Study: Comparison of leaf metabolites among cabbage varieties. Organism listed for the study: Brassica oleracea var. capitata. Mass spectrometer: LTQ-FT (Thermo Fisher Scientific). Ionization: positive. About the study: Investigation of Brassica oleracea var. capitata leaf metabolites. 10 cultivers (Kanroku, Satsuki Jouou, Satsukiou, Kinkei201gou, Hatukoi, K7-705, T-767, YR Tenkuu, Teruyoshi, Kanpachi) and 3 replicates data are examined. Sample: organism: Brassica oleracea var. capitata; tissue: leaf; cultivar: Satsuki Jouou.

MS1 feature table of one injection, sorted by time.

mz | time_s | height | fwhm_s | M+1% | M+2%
1141.662 | 3361 | 6.0e3 | 8 | - | -
267.942 | 3361 | 5.3e3 | 8 | - | -
540.956 | 3361 | 5.3e3 | 8 | - | -
380.032 | 3363 | 3.5e4 | 8 | - | -
269.948 | 3363 | 1.8e4 | 11 | - | -
378.041 | 3363 | 8.4e3 | 22 | - | -
843.455 | 3363 | 7.4e3 | 14 | - | -
642.275 | 3363 | 5.9e3 | 11 | - | -
810.340 | 3364 | 4.0e4 | 11 | - | -
834.408 | 3364 | 3.2e4 | 22 | - | -
312.998 | 3364 | 3.2e4 | 24 | - | -
313.992 | 3364 | 1.9e4 | 20 | - | -
1495.741 | 3364 | 1.8e4 | 22 | - | -
1102.628 | 3364 | 1.5e4 | 28 | 46 | -
810.329 | 3364 | 1.3e4 | 19 | - | -
236.179 | 3364 | 7.9e3 | 27 | - | -
812.379 | 3364 | 5.9e3 | 49 | - | -
265.954 | 3366 | 3.8e4 | 11 | - | -
570.325 | 3367 | 2.0e4 | 12 | - | -
541.281 | 3369 | 3.7e4 | 6 | - | -
811.902 | 3369 | 3.5e4 | 17 | - | -
1362.768 | 3369 | 2.7e4 | 16 | - | -
269.947 | 3369 | 2.5e4 | 6 | - | -
829.389 | 3369 | 2.1e4 | 16 | 54 | -
818.396 | 3369 | 1.9e4 | 22 | - | -
626.345 | 3369 | 1.7e4 | 17 | - | -
818.370 | 3369 | 1.7e4 | 12 | - | -
535.272 | 3369 | 1.6e4 | 12 | - | -
223.596 | 3369 | 1.6e4 | 17 | - | -
267.949 | 3369 | 1.5e4 | 36 | - | -
310.994 | 3369 | 1.4e4 | 17 | - | -
1123.049 | 3369 | 1.3e4 | 12 | - | -
1103.623 | 3369 | 1.2e4 | 11 | - | -
497.746 | 3369 | 1.2e4 | 16 | - | -
267.946 | 3369 | 1.1e4 | 16 | - | -
540.595 | 3369 | 1.1e4 | 19 | - | -
223.597 | 3369 | 8.2e3 | 17 | - | -
1119.655 | 3369 | 6.9e3 | 22 | - | -
609.324 | 3369 | 6.6e3 | 14 | - | -
610.273 | 3372 | 3.8e4 | 14 | - | -
1101.618 | 3372 | 1.7e4 | 17 | - | -
810.340 | 3374 | 5.1e4 | 8 | 84 | -
380.032 | 3374 | 3.9e4 | 16 | - | -
810.956 | 3374 | 3.9e4 | 9 | - | -
1101.630 | 3374 | 2.8e4 | 66 | 72 | -
309.986 | 3374 | 1.9e4 | 9 | - | -
609.314 | 3374 | 1.7e4 | 27 | - | -
810.827 | 3374 | 1.1e4 | 16 | - | -
818.379 | 3374 | 6.3e3 | 13 | - | -
269.948 | 3375 | 1.9e4 | 16 | - | -
1101.558 | 3375 | 8.7e3 | 40 | 77 | -
625.253 | 3375 | 6.0e3 | 27 | - | -
534.937 | 3377 | 2.0e4 | 22 | - | -
1080.220 | 3377 | 1.0e4 | 24 | - | -
1125.544 | 3377 | 7.1e3 | 8 | - | -
810.805 | 3378 | 5.3e3 | 17 | - | -
819.399 | 3383 | 6.1e3 | 18 | - | -
1122.549 | 3385 | 8.5e3 | 6 | - | -
540.596 | 3386 | 6.0e3 | 21 | 84 | -
1233.553 | 3391 | 7.5e3 | 19 | - | -
377.041 | 3393 | 2.0e4 | 14 | - | -
818.396 | 3393 | 2.0e4 | 10 | - | -
269.948 | 3393 | 1.8e4 | 13 | - | -
818.370 | 3393 | 1.4e4 | 6 | 34 | -
810.326 | 3393 | 1.1e4 | 15 | - | -
311.004 | 3393 | 1.1e4 | 11 | 29 | -
1103.186 | 3393 | 7.1e3 | 10 | - | -
1220.565 | 3398 | 6.5e3 | 14 | - | -
1217.474 | 3404 | 5.1e3 | 14 | - | -
235.177 | 3407 | 3.2e4 | 10 | - | -
611.309 | 3407 | 5.2e3 | 11 | - | -
810.842 | 3409 | 4.3e4 | 6 | 49 | -
235.183 | 3409 | 3.9e4 | 6 | - | -
380.032 | 3409 | 3.8e4 | 8 | - | -
534.937 | 3409 | 2.1e4 | 11 | - | -
309.986 | 3409 | 1.9e4 | 6 | - | -
311.004 | 3409 | 1.4e4 | 6 | - | -
821.408 | 3410 | 1.5e4 | 41 | - | -
